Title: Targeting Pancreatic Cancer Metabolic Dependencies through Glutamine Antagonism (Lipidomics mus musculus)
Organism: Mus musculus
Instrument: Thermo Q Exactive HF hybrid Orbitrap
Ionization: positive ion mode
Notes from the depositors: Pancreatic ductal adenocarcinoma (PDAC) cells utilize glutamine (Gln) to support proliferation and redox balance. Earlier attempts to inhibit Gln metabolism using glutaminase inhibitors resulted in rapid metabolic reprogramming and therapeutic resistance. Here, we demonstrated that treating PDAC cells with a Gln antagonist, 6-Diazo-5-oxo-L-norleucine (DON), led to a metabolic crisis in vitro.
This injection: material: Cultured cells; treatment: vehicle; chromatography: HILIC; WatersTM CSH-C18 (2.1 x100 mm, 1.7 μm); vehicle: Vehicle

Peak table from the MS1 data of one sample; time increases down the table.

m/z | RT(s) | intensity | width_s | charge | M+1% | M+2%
480.3473 | 258 | 2.4e4 | 5 | 1 | 34 | -
490.3271 | 258 | 1.6e4 | 7 | - | - | -
351.2871 | 259 | 2.1e5 | 7 | 1 | 24 | -
394.3011 | 259 | 1.9e4 | 36 | - | - | -
381.2976 | 261 | 4.4e4 | 8 | 1 | 20 | -
383.3632 | 261 | 2.0e4 | 7 | - | - | -
408.3685 | 262 | 2.3e5 | 7 | 1 | 23 | -
429.2978 | 262 | 1.2e5 | 5 | 1 | 22 | 6
373.3311 | 262 | 2.8e4 | 5 | - | - | -
356.2913 | 263 | 1.7e4 | 108 | - | - | -
355.3682 | 265 | 1.6e5 | 8 | 1 | 26 | -
885.3683 | 266 | 1.9e5 | 5 | 1 | 59 | 18
943.4217 | 266 | 6.2e4 | 6 | 1 | 61 | 21
907.3504 | 266 | 5.4e4 | 6 | 1 | 72 | -
972.4734 | 266 | 2.2e4 | 5 | 1 | 39 | -
923.3249 | 266 | 1.6e4 | 4 | - | - | -
434.3842 | 268 | 1.5e5 | 6 | 1 | 31 | -
455.3131 | 268 | 5.7e4 | 6 | 1 | 29 | -
449.3379 | 270 | 4.7e4 | 37 | 1 | 31 | -
374.3030 | 270 | 4.1e4 | 7 | 1 | 22 | -
544.3789 | 270 | 3.0e4 | 5 | 1 | 44 | -
383.3997 | 270 | 2.1e4 | 7 | - | - | -
693.4898 | 272 | 4.8e4 | 8 | 1 | 50 | 19
426.3367 | 272 | 2.6e4 | 5 | 1 | 32 | -
421.2343 | 272 | 2.2e4 | 7 | - | - | -
497.3742 | 275 | 2.3e4 | 7 | - | - | -
664.5109 | 275 | 1.4e4 | 8 | 2 | 70 | -
393.2975 | 276 | 8.6e4 | 38 | - | - | -
612.1820 | 276 | 1.8e4 | 108 | - | - | -
371.3156 | 277 | 2.3e5 | 37 | 1 | 24 | -
366.2769 | 277 | 2.0e5 | 7 | 1 | 21 | 9
628.1955 | 277 | 1.1e5 | 7 | 1 | 42 | 29
435.2808 | 277 | 4.1e4 | 7 | - | - | -
387.3943 | 277 | 3.1e4 | 7 | - | - | -
470.2527 | 277 | 3.1e4 | 5 | - | - | -
642.4709 | 277 | 2.8e4 | 7 | 1 | 36 | -
538.1451 | 277 | 2.5e4 | 33 | 1 | 47 | 22
427.4259 | 277 | 2.3e4 | 7 | - | - | -
432.3065 | 277 | 2.3e4 | 7 | - | - | -
426.2900 | 277 | 2.1e4 | 7 | - | - | -
720.6118 | 277 | 2.0e4 | 7 | 1 | 58 | -
492.2345 | 277 | 1.7e4 | 5 | - | - | -
372.2847 | 277 | 1.6e4 | 7 | - | - | -
669.2221 | 277 | 1.4e4 | 8 | - | - | -
628.4551 | 279 | 2.5e4 | 7 | 1 | 37 | -
415.4259 | 279 | 2.0e4 | 7 | - | - | -
373.3789 | 279 | 1.9e4 | 7 | - | - | -
479.3271 | 279 | 1.8e4 | 104 | - | - | -
521.1185 | 279 | 1.7e4 | 30 | - | - | -
445.1205 | 280 | 1.8e4 | 50 | 1 | 31 | 27
555.8900 | 282 | 1.5e5 | 5 | 1 | 16 | -
597.9372 | 282 | 1.3e5 | 5 | 1 | 19 | -
578.9061 | 282 | 9.0e4 | 7 | - | - | -
537.9159 | 282 | 4.3e4 | 5 | - | - | -
552.4029 | 282 | 3.7e4 | 5 | 1 | 26 | -
554.9063 | 282 | 3.5e4 | 5 | - | - | -
553.8947 | 282 | 3.1e4 | 5 | - | - | -
595.9432 | 282 | 2.7e4 | 7 | - | - | -
619.9193 | 282 | 2.1e4 | 7 | - | - | -
537.9524 | 282 | 1.9e4 | 7 | - | - | -
576.9110 | 282 | 1.7e4 | 8 | - | - | -
619.8829 | 282 | 1.5e4 | 9 | - | - | -
574.9118 | 282 | 1.5e4 | 8 | - | - | -
475.3900 | 283 | 1.8e4 | 5 | - | - | -
383.2144 | 284 | 2.3e4 | 7 | - | - | -
578.4187 | 284 | 1.7e4 | 7 | 1 | 28 | -
478.1782 | 286 | 1.5e4 | 34 | - | - | -
427.3398 | 287 | 2.6e4 | 8 | 1 | 20 | -
369.3477 | 287 | 1.9e4 | 7 | - | - | -
411.3083 | 288 | 8.4e4 | 7 | 1 | 19 | -
533.8849 | 288 | 4.9e4 | 12 | - | - | -
459.2366 | 288 | 3.1e4 | 7 | 1 | 21 | -
593.9428 | 288 | 2.2e4 | 12 | - | - | -
593.9063 | 288 | 1.6e4 | 11 | - | - | -
566.1962 | 288 | 1.6e4 | 7 | 1 | 56 | -
397.2458 | 288 | 1.4e4 | 7 | - | - | -
383.2041 | 290 | 2.0e5 | 30 | - | - | -
383.3133 | 290 | 1.5e5 | 7 | 1 | 20 | -
361.3313 | 290 | 7.1e4 | 7 | - | - | -
355.2610 | 290 | 5.1e4 | 9 | 1 | 34 | -
415.2733 | 290 | 4.4e4 | 7 | 1 | 23 | -
424.2647 | 290 | 2.8e4 | 8 | 1 | 27 | -
361.2689 | 290 | 2.4e4 | 7 | - | - | -
729.5650 | 290 | 2.2e4 | 7 | 1 | 48 | -
497.2765 | 290 | 2.1e4 | 5 | - | - | -
554.9062 | 290 | 2.0e4 | 13 | - | - | -
421.2902 | 290 | 1.6e4 | 7 | - | - | -
496.3788 | 291 | 1.1e5 | 6 | 1 | 38 | -
597.9372 | 291 | 9.4e4 | 9 | - | - | -
415.3971 | 291 | 1.9e4 | 7 | - | - | -
425.3238 | 292 | 1.1e5 | 5 | 1 | 27 | -
384.3237 | 292 | 6.8e4 | 7 | - | - | -
403.3419 | 292 | 6.6e4 | 5 | 1 | 19 | -
535.8840 | 292 | 4.9e4 | 9 | - | - | -
385.3322 | 292 | 3.5e4 | 7 | - | - | -
449.4469 | 292 | 2.1e4 | 7 | - | - | -
619.9193 | 292 | 1.8e4 | 8 | - | - | -
556.8929 | 292 | 1.8e4 | 8 | - | - | -
420.3949 | 293 | 9.5e4 | 7 | 1 | 25 | -
681.6010 | 293 | 4.1e4 | 5 | - | - | -
433.3790 | 293 | 3.3e4 | 7 | - | - | -
384.2075 | 295 | 3.7e4 | 34 | - | - | -
437.3238 | 295 | 2.3e4 | 9 | 1 | 22 | -
381.2764 | 296 | 1.4e5 | 8 | 1 | 22 | 9
450.2799 | 296 | 8.4e4 | 7 | 1 | 21 | -
485.2520 | 296 | 7.1e4 | 7 | 1 | 20 | -
360.3473 | 296 | 3.9e4 | 7 | - | - | -
441.2888 | 296 | 3.9e4 | 7 | 1 | 22 | -
387.2846 | 296 | 3.4e4 | 7 | 1 | 33 | -
426.4669 | 296 | 2.7e4 | 5 | - | - | -
755.5804 | 296 | 2.7e4 | 7 | 1 | 47 | -
492.2638 | 296 | 2.5e4 | 45 | - | - | -
447.3058 | 296 | 2.3e4 | 7 | - | - | -
507.2343 | 296 | 2.1e4 | 8 | - | - | -
508.2387 | 296 | 2.0e4 | 8 | - | - | -
418.3105 | 296 | 1.7e4 | 92 | - | - | -
535.2582 | 296 | 1.5e4 | 7 | - | - | -
425.2581 | 296 | 1.3e4 | 5 | - | - | -
473.2649 | 297 | 4.1e4 | 112 | 1 | 28 | -
592.2117 | 297 | 2.4e4 | 8 | 1 | 46 | -
355.1492 | 297 | 1.8e4 | 321 | 1 | 22 | -
523.2920 | 297 | 1.6e4 | 7 | - | - | -
447.3559 | 299 | 2.0e5 | 5 | 1 | 21 | -
512.4789 | 299 | 8.1e4 | 7 | 1 | 33 | -
526.4945 | 299 | 4.8e4 | 7 | 1 | 30 | -
401.3415 | 299 | 2.3e4 | 7 | - | - | -
559.9492 | 299 | 1.4e4 | 108 | - | - | -
427.3395 | 300 | 1.2e5 | 7 | 1 | 28 | -
405.3574 | 300 | 3.2e4 | 7 | - | - | -
370.3315 | 300 | 1.6e4 | 5 | - | - | -
422.3842 | 300 | 1.5e4 | 5 | - | - | -
362.3055 | 301 | 7.3e4 | 7 | 1 | 25 | -
520.3692 | 301 | 2.8e4 | 7 | 1 | 39 | -
362.3418 | 304 | 9.2e4 | 7 | 1 | 28 | -
401.3417 | 311 | 5.6e4 | 7 | 1 | 30 | -
381.2978 | 312 | 1.8e5 | 8 | 1 | 24 | -
522.3772 | 315 | 2.5e4 | 7 | 1 | 27 | -
500.3951 | 315 | 1.9e4 | 7 | 1 | 26 | -
353.3029 | 317 | 1.5e5 | 8 | 1 | 21 | -
358.3082 | 317 | 4.3e4 | 7 | 1 | 28 | -
560.4005 | 317 | 1.6e4 | 8 | 1 | 46 | -
702.2146 | 317 | 1.5e4 | 7 | 1 | 51 | 32
429.2405 | 318 | 8.8e4 | 7 | 1 | 31 | -
436.3424 | 318 | 5.8e4 | 7 | 1 | 26 | -
803.5440 | 318 | 4.7e4 | 7 | 1 | 59 | -
648.4606 | 318 | 4.3e4 | 9 | 1 | 38 | -
464.3738 | 318 | 4.0e4 | 8 | 1 | 29 | -
450.3576 | 318 | 3.7e4 | 7 | 1 | 33 | -
364.3187 | 318 | 3.6e4 | 7 | - | - | -
425.3780 | 318 | 1.8e4 | 7 | 1 | 28 | -
490.3896 | 318 | 1.4e4 | 5 | - | - | -
478.3895 | 320 | 2.2e5 | 7 | 1 | 32 | 5
588.4475 | 320 | 7.7e4 | 7 | 1 | 40 | -
492.4051 | 320 | 7.4e4 | 7 | 1 | 35 | -
593.4029 | 320 | 2.4e4 | 5 | - | - | -
454.2929 | 320 | 2.1e4 | 7 | 1 | 21 | -
597.9370 | 324 | 2.0e5 | 7 | - | - | -
884.5443 | 324 | 8.1e4 | 8 | 1 | 46 | -
533.8852 | 324 | 6.9e4 | 5 | - | - | -
823.6580 | 325 | 9.0e4 | 7 | - | - | -
432.3324 | 325 | 8.9e4 | 98 | - | - | -
538.1452 | 325 | 4.1e4 | 81 | - | - | -
402.3573 | 327 | 1.8e5 | 7 | - | - | -
423.3233 | 327 | 7.3e4 | 8 | - | - | -
351.1281 | 327 | 7.3e4 | 7 | - | - | -
464.3500 | 327 | 5.5e4 | 7 | - | - | -
424.3264 | 327 | 3.6e4 | 10 | - | - | -
358.2435 | 327 | 3.1e4 | 18 | - | - | -
758.2221 | 327 | 3.1e4 | 11 | - | - | -
443.3043 | 327 | 3.0e4 | 11 | - | - | -
435.2128 | 327 | 3.0e4 | 19 | - | - | -
470.4206 | 328 | 2.1e5 | 7 | 1 | 33 | -
783.5748 | 328 | 1.1e5 | 7 | 1 | 21 | -
434.3241 | 328 | 8.1e4 | 6 | - | - | -
685.4648 | 328 | 8.0e4 | 7 | - | - | -
370.3181 | 328 | 7.8e4 | 7 | - | - | -
350.2061 | 328 | 5.3e4 | 7 | - | - | -
434.3345 | 328 | 4.9e4 | 18 | - | - | -
475.3006 | 328 | 4.0e4 | 7 | - | - | -
539.1446 | 328 | 3.2e4 | 10 | - | - | -
671.4493 | 328 | 3.0e4 | 12 | - | - | -
399.2505 | 328 | 2.9e4 | 11 | - | - | -
429.0891 | 328 | 2.8e4 | 11 | - | - | -
494.3609 | 329 | 8.0e4 | 4 | - | - | -
753.5124 | 329 | 5.5e4 | 8 | - | - | -
371.1624 | 329 | 2.0e4 | 11 | - | - | -
423.2643 | 331 | 6.7e4 | 29 | 1 | 43 | -
478.1781 | 331 | 2.8e4 | 8 | - | - | -
679.3642 | 332 | 1.5e5 | 7 | 1 | 34 | -
638.3378 | 332 | 1.4e5 | 7 | 1 | 35 | -
621.3111 | 332 | 1.3e5 | 7 | 1 | 38 | -
451.3895 | 332 | 8.2e4 | 5 | - | - | -
722.4318 | 332 | 4.3e4 | 5 | - | - | -
708.4159 | 332 | 4.1e4 | 5 | 1 | 64 | -
643.2931 | 332 | 3.5e4 | 5 | 1 | 40 | -
509.4429 | 332 | 2.7e4 | 5 | 1 | 39 | -
810.5293 | 336 | 7.6e4 | 7 | 1 | 43 | 16
815.4846 | 336 | 4.4e4 | 7 | 1 | 55 | -
837.4663 | 336 | 3.2e4 | 7 | 1 | 44 | -
793.5026 | 336 | 1.9e4 | 5 | 1 | 47 | -
385.2741 | 336 | 1.6e4 | 9 | 1 | 36 | -
379.3186 | 337 | 5.0e4 | 7 | 1 | 23 | -
360.3110 | 337 | 1.8e4 | 63 | - | - | -
376.3187 | 343 | 5.6e4 | 7 | 1 | 19 | -
860.5446 | 343 | 3.0e4 | 8 | 1 | 51 | -
436.4002 | 344 | 1.3e5 | 7 | 1 | 24 | -
457.3292 | 344 | 5.2e4 | 7 | 1 | 34 | -
454.3679 | 344 | 1.3e4 | 7 | - | - | -
409.3792 | 345 | 1.4e5 | 7 | 1 | 30 | -
425.4469 | 345 | 5.8e4 | 7 | 1 | 25 | -
467.4324 | 345 | 4.0e4 | 7 | 1 | 30 | -
439.4627 | 345 | 1.8e4 | 7 | - | - | -
491.4576 | 347 | 3.2e4 | 5 | 1 | 27 | -
531.4504 | 347 | 2.0e4 | 7 | - | - | -
567.5216 | 347 | 1.9e4 | 7 | 1 | 44 | -
477.4055 | 347 | 1.8e4 | 7 | 1 | 28 | -
521.1187 | 348 | 1.9e4 | 74 | 1 | 42 | -
736.5137 | 349 | 2.3e4 | 7 | 1 | 39 | -
741.4690 | 349 | 1.9e4 | 8 | 1 | 33 | -
886.5607 | 349 | 1.7e4 | 8 | 1 | 60 | -
719.4870 | 349 | 1.4e4 | 7 | 1 | 41 | -
441.3345 | 351 | 3.5e4 | 5 | 1 | 35 | -
674.4767 | 352 | 4.4e4 | 8 | 1 | 49 | -
386.3419 | 352 | 4.0e4 | 9 | - | - | -
702.2147 | 356 | 7.1e4 | 7 | 1 | 60 | 38
743.2411 | 356 | 2.2e4 | 7 | - | - | -
786.5290 | 356 | 1.9e4 | 7 | 1 | 53 | -
744.2415 | 356 | 1.8e4 | 7 | 1 | 54 | 30
507.3191 | 357 | 5.6e4 | 7 | 1 | 25 | 10
471.2476 | 357 | 5.0e4 | 7 | 1 | 24 | -
460.3635 | 357 | 4.0e4 | 34 | 1 | 23 | -
918.3728 | 357 | 2.2e4 | 7 | 1 | 59 | -
901.3458 | 357 | 2.0e4 | 5 | - | - | -
422.4106 | 360 | 9.7e4 | 7 | 1 | 25 | -
836.5445 | 360 | 3.7e4 | 8 | 1 | 49 | -
435.3947 | 360 | 3.7e4 | 7 | 1 | 26 | -
451.4622 | 360 | 1.8e4 | 9 | 1 | 31 | -
841.4999 | 360 | 1.6e4 | 8 | 1 | 47 | -
386.3394 | 361 | 6.1e4 | 7 | 1 | 22 | -
461.4102 | 361 | 4.5e4 | 7 | 1 | 34 | -
519.4638 | 361 | 1.5e4 | 7 | - | - | -
555.8901 | 364 | 1.6e5 | 5 | 1 | 17 | -
597.9374 | 364 | 1.2e5 | 5 | 1 | 19 | -
578.9061 | 364 | 8.2e4 | 5 | 1 | 18 | -
538.8821 | 364 | 4.2e4 | 10 | 1 | 17 | -
553.8949 | 364 | 3.3e4 | 5 | - | - | -
537.9159 | 364 | 3.1e4 | 10 | - | - | -
576.9107 | 364 | 1.9e4 | 7 | - | - | -
595.9432 | 364 | 1.7e4 | 5 | - | - | -
619.9194 | 364 | 1.6e4 | 10 | - | - | -
537.9524 | 364 | 1.5e4 | 10 | - | - | -
368.4253 | 368 | 5.4e4 | 12 | 1 | 25 | -
414.4058 | 368 | 2.6e4 | 7 | - | - | -
378.3345 | 369 | 1.5e5 | 7 | 1 | 23 | -
465.3706 | 370 | 1.2e5 | 7 | 1 | 30 | -
443.3889 | 370 | 9.9e4 | 7 | 1 | 36 | -
407.3675 | 370 | 4.2e4 | 7 | - | - | -
530.4937 | 370 | 4.1e4 | 7 | 1 | 42 | -
408.3705 | 370 | 1.9e4 | 7 | - | - | -
544.5092 | 370 | 1.4e4 | 7 | 1 | 42 | -
555.8901 | 372 | 1.3e5 | 5 | 1 | 15 | -
597.9373 | 372 | 1.0e5 | 5 | 1 | 24 | -
401.3417 | 372 | 9.7e4 | 7 | 1 | 32 | -
535.8841 | 372 | 3.9e4 | 5 | 1 | 15 | -
537.9161 | 372 | 3.3e4 | 5 | - | - | -
554.9061 | 372 | 2.9e4 | 5 | - | - | -
481.3444 | 372 | 1.5e4 | 7 | - | - | -
353.2663 | 372 | 1.4e4 | 347 | - | - | -
383.3309 | 372 | 1.4e4 | 7 | - | - | -
762.5292 | 374 | 2.1e4 | 8 | 1 | 40 | -
767.4847 | 374 | 1.5e4 | 8 | 1 | 43 | -
364.3575 | 376 | 6.1e4 | 9 | 1 | 25 | -
411.2463 | 379 | 2.0e4 | 8 | - | - | -
427.3550 | 379 | 1.6e4 | 5 | - | - | -
361.2347 | 382 | 2.1e4 | 228 | - | - | -
812.5449 | 382 | 1.4e4 | 13 | - | - | -
370.3792 | 382 | 1.3e4 | 5 | - | - | -
711.6481 | 383 | 1.2e5 | 7 | 1 | 48 | 11
383.2923 | 383 | 5.1e4 | 7 | 1 | 31 | -
521.4570 | 383 | 2.0e4 | 7 | 1 | 28 | -
443.3048 | 383 | 1.9e4 | 11 | 1 | 43 | -
798.5137 | 383 | 1.8e4 | 9 | 1 | 61 | 23
803.4689 | 383 | 1.7e4 | 8 | 1 | 38 | -
470.4208 | 383 | 1.6e4 | 93 | - | - | -
492.4037 | 385 | 1.8e4 | 102 | - | - | -
452.2966 | 385 | 1.5e4 | 7 | - | - | -
393.3341 | 389 | 1.0e5 | 8 | 1 | 26 | -
647.5135 | 390 | 1.4e4 | 8 | 1 | 43 | -
547.4728 | 394 | 5.7e4 | 9 | 1 | 38 | -
829.4849 | 394 | 5.0e4 | 8 | 1 | 47 | 9
851.4667 | 394 | 2.6e4 | 9 | 1 | 44 | -
475.3874 | 395 | 1.6e5 | 7 | 1 | 29 | -
824.5295 | 395 | 7.5e4 | 8 | 1 | 41 | 12
540.5105 | 395 | 6.9e4 | 7 | 1 | 42 | -
700.4925 | 395 | 2.8e4 | 10 | 1 | 36 | -
807.5028 | 395 | 2.5e4 | 10 | 1 | 53 | -
776.5812 | 395 | 2.4e4 | 8 | 1 | 47 | -
675.6771 | 396 | 9.4e4 | 5 | 1 | 49 | 13
697.6590 | 396 | 6.1e4 | 5 | 1 | 50 | -
376.2977 | 396 | 5.9e4 | 7 | 1 | 26 | -
554.5261 | 396 | 5.3e4 | 7 | 1 | 36 | -
396.3950 | 396 | 3.6e4 | 7 | 1 | 32 | -
424.2679 | 396 | 1.8e4 | 118 | 1 | 29 | -
796.6153 | 398 | 2.6e4 | 5 | 1 | 30 | -
650.4765 | 399 | 1.5e5 | 8 | 1 | 33 | 8
441.2979 | 399 | 3.7e4 | 126 | - | - | -
352.3577 | 399 | 3.5e4 | 7 | 1 | 24 | -
552.1974 | 399 | 2.6e4 | 29 | 1 | 39 | -
874.5451 | 399 | 2.5e4 | 7 | 1 | 48 | -
672.4584 | 399 | 1.7e4 | 8 | 1 | 48 | -
879.5000 | 400 | 1.4e4 | 7 | 1 | 60 | -
537.8796 | 402 | 1.9e5 | 32 | 1 | 18 | 5
555.8902 | 402 | 1.0e5 | 12 | 1 | 17 | -
578.9061 | 402 | 6.0e4 | 12 | - | - | -
535.8841 | 402 | 3.8e4 | 32 | - | - | -
554.9062 | 402 | 3.4e4 | 7 | - | - | -
537.9160 | 402 | 2.9e4 | 12 | - | - | -
553.8947 | 402 | 2.3e4 | 12 | - | - | -
521.4570 | 403 | 2.1e4 | 11 | 1 | 42 | -
710.4977 | 403 | 1.4e4 | 8 | 1 | 37 | -
673.5289 | 406 | 6.4e4 | 8 | 1 | 43 | 9
695.5109 | 406 | 1.5e4 | 8 | 1 | 35 | -
402.3369 | 414 | 1.6e4 | 12 | 1 | 44 | -
752.5891 | 415 | 2.2e4 | 7 | 1 | 45 | -
700.4932 | 415 | 2.1e4 | 10 | 1 | 48 | -
812.5448 | 415 | 1.8e4 | 7 | 1 | 52 | -
425.3392 | 416 | 5.4e4 | 7 | 1 | 29 | -
698.4740 | 416 | 5.2e4 | 10 | 1 | 43 | -
550.4083 | 416 | 1.7e4 | 7 | - | - | -
528.4265 | 416 | 1.4e4 | 7 | - | - | -
547.4727 | 418 | 2.3e4 | 9 | 1 | 39 | -
736.5133 | 418 | 1.9e4 | 8 | 1 | 47 | -
368.1537 | 420 | 2.7e4 | 12 | 1 | 21 | 17
673.5290 | 421 | 1.4e4 | 8 | 1 | 38 | -
597.4887 | 423 | 2.6e4 | 7 | 1 | 42 | -
901.4826 | 423 | 1.7e4 | 7 | 1 | 63 | -
874.5453 | 424 | 4.5e4 | 7 | 1 | 51 | 14
879.5008 | 424 | 2.5e4 | 7 | 1 | 64 | -
566.4550 | 427 | 1.6e4 | 7 | 1 | 44 | -
726.5082 | 429 | 3.4e4 | 16 | 1 | 51 | -
950.4751 | 429 | 2.0e4 | 7 | 1 | 51 | -
838.5601 | 431 | 1.9e5 | 8 | 1 | 49 | 17
843.5156 | 431 | 1.1e5 | 8 | 1 | 46 | 11
486.5036 | 431 | 9.1e4 | 8 | 1 | 36 | 6
865.4976 | 431 | 5.9e4 | 9 | 1 | 54 | 17
495.4635 | 431 | 5.8e4 | 7 | 1 | 32 | -
385.2738 | 431 | 4.2e4 | 8 | 1 | 24 | -
821.5337 | 431 | 3.8e4 | 8 | 1 | 52 | -
437.4104 | 432 | 1.9e5 | 7 | 1 | 29 | 5
555.8899 | 432 | 9.6e4 | 9 | - | - | -
597.9370 | 432 | 6.6e4 | 10 | - | - | -
402.3368 | 432 | 5.7e4 | 8 | 1 | 29 | -
578.9059 | 432 | 5.5e4 | 9 | 1 | 16 | -
538.8819 | 432 | 2.8e4 | 10 | - | - | -
809.4672 | 432 | 2.2e4 | 8 | 1 | 39 | -
537.9157 | 432 | 2.1e4 | 9 | - | - | -
524.5156 | 432 | 1.8e4 | 7 | - | - | -
554.9062 | 432 | 1.7e4 | 10 | - | - | -
553.8946 | 432 | 1.7e4 | 9 | - | - | -
610.4449 | 432 | 1.4e4 | 10 | - | - | -
619.9194 | 432 | 1.4e4 | 8 | - | - | -
724.4895 | 433 | 9.2e4 | 8 | 1 | 36 | -
900.5607 | 435 | 6.4e4 | 9 | 1 | 54 | 14
801.5534 | 435 | 4.9e4 | 8 | 1 | 65 | 21
822.4827 | 435 | 3.9e4 | 8 | 1 | 50 | 18
842.5800 | 435 | 3.3e4 | 8 | 1 | 55 | 16
623.5041 | 435 | 2.4e4 | 9 | 1 | 44 | -
806.5094 | 435 | 2.1e4 | 9 | 1 | 66 | -
584.5405 | 435 | 1.6e4 | 8 | 1 | 46 | -
883.5341 | 435 | 1.4e4 | 9 | 1 | 82 | -
905.5161 | 436 | 3.8e4 | 9 | 1 | 49 | 16
927.4978 | 436 | 2.1e4 | 9 | 1 | 46 | -
708.5626 | 437 | 1.7e4 | 7 | - | - | -
552.1971 | 439 | 4.2e4 | 14 | 1 | 38 | 29
752.5231 | 440 | 2.4e4 | 9 | 1 | 52 | 12
479.4210 | 441 | 4.0e4 | 7 | 1 | 35 | -
537.4743 | 441 | 2.0e4 | 8 | - | - | -
680.5233 | 444 | 1.4e4 | 9 | 1 | 47 | -
381.3341 | 445 | 2.5e4 | 7 | - | - | -
641.4160 | 446 | 1.5e4 | 16 | - | - | -
521.4568 | 446 | 1.5e4 | 14 | 1 | 42 | -
463.4259 | 448 | 4.8e4 | 7 | 1 | 31 | -
636.4608 | 448 | 3.6e4 | 17 | 1 | 42 | -
521.4794 | 448 | 1.7e4 | 7 | - | - | -
661.5287 | 448 | 1.6e4 | 8 | 1 | 29 | -
764.5445 | 449 | 1.2e5 | 8 | 1 | 46 | 11
769.4999 | 449 | 9.7e4 | 8 | 1 | 39 | 11
791.4818 | 449 | 6.0e4 | 8 | 1 | 45 | 9
747.5182 | 449 | 5.3e4 | 8 | 1 | 51 | 12
612.1646 | 449 | 2.0e4 | 46 | 1 | 55 | 36
876.4593 | 449 | 1.5e4 | 8 | 1 | 42 | -
690.5076 | 452 | 1.9e4 | 13 | 1 | 41 | -
698.4740 | 456 | 1.7e4 | 11 | 1 | 41 | -
573.4881 | 456 | 1.5e4 | 8 | 1 | 39 | -
676.4919 | 457 | 1.7e5 | 11 | 1 | 40 | 7
814.5602 | 457 | 4.2e4 | 8 | 1 | 50 | 15
1153.7216 | 457 | 2.8e4 | 8 | 1 | 59 | 26
664.4924 | 457 | 2.7e4 | 8 | 1 | 40 | -
850.5447 | 457 | 1.7e4 | 8 | 1 | 51 | -
1175.7036 | 457 | 1.5e4 | 8 | 1 | 63 | -
